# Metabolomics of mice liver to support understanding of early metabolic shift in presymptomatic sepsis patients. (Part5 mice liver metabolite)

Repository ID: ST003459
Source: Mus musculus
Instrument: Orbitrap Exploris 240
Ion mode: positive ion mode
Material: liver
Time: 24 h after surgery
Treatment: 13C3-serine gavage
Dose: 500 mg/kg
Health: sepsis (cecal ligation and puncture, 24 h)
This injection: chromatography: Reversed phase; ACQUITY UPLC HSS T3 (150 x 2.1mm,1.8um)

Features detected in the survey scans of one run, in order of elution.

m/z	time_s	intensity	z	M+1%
769.608	426	4.0e5	-	-
705.055	426	3.9e5	-	-
728.672	426	3.7e5	-	-
723.151	426	3.0e5	-	-
941.630	426	2.9e5	-	-
722.896	426	2.8e5	-	-
939.849	426	2.7e5	-	-
654.729	426	2.7e5	-	-
698.411	426	2.5e5	-	-
859.464	426	2.3e5	-	-
834.437	426	1.8e5	-	-
322.915	426	1.7e5	-	-
111.092	426	1.6e5	-	-
735.406	426	1.5e5	-	-
870.268	426	9.9e5	-	-
870.067	426	9.1e5	-	-
870.669	426	7.3e5	-	-
706.309	426	6.1e5	-	-
88.022	426	5.8e5	-	-
769.060	426	5.6e5	-	-
847.570	426	5.4e5	-	-
847.368	426	5.3e5	2	97
846.167	426	5.3e5	1	44
847.268	426	5.2e5	2	110
870.869	426	5.0e5	-	-
725.389	426	4.7e5	-	-
823.684	426	3.8e5	2	81
86.096	426	3.8e5	-	-
725.224	426	3.6e5	-	-
684.383	426	3.5e5	-	-
772.698	426	3.5e5	-	-
621.394	426	3.2e5	-	-
759.999	426	3.1e5	-	-
939.958	426	2.6e5	-	-
165.091	426	2.0e5	-	-
473.280	427	1.1e6	-	-
511.328	427	7.0e5	-	-
698.908	427	5.9e5	2	69
245.138	427	4.3e5	-	-
748.385	427	4.2e5	-	-
856.063	427	3.8e5	-	-
620.343	427	3.7e5	-	-
719.385	427	3.7e5	3	71
490.266	427	2.5e5	-	-
227.128	427	2.2e5	-	-
185.117	427	2.1e5	-	-
354.285	427	1.6e5	-	-
101.060	427	1.6e5	-	-
718.095	428	1.4e6	-	-
861.111	428	1.2e6	-	-
861.311	428	1.1e6	-	-
753.411	428	1.1e6	2	71
860.911	428	1.1e6	-	-
720.097	428	8.3e5	-	-
615.511	428	7.4e5	-	-
615.367	428	7.3e5	-	-
758.275	428	7.0e5	3	85
720.430	428	5.2e5	-	-
719.929	428	4.8e5	3	104
736.769	428	3.5e5	-	-
729.934	428	3.5e5	-	-
717.427	428	8.7e5	-	-
593.328	428	8.1e5	-	-
219.138	428	8.0e5	-	-
821.459	428	7.7e5	2	57
860.711	428	6.7e5	1	48
758.106	428	6.0e5	3	98
280.238	428	4.8e5	-	-
729.432	428	3.9e5	3	121
796.787	428	3.3e5	3	121
229.227	429	9.5e5	-	-
555.355	429	6.8e5	-	-
74.096	429	5.7e5	-	-
229.143	429	4.9e5	-	-
335.134	429	4.6e5	-	-
301.162	429	4.1e5	-	-
750.296	430	1.3e6	3	105
750.406	430	1.2e6	3	73
675.567	430	1.0e6	-	-
675.768	430	8.6e5	-	-
844.206	430	8.3e5	-	-
675.367	430	6.4e5	2	68
844.080	430	5.6e5	-	-
764.744	430	5.0e5	-	-
764.635	430	4.8e5	-	-
675.267	430	4.6e5	-	-
688.470	430	4.0e5	-	-
843.955	430	4.0e5	-	-
107.085	430	3.9e5	-	-
790.429	430	3.6e5	-	-
757.130	430	2.9e5	-	-
169.122	430	2.8e5	-	-
677.864	430	2.0e5	-	-
173.117	430	2.0e5	-	-
675.667	430	1.3e6	-	-
675.467	430	1.1e6	-	-
716.832	430	8.7e5	-	-
716.721	430	8.2e5	-	-
750.183	430	5.9e5	-	-
577.367	430	5.5e5	-	-
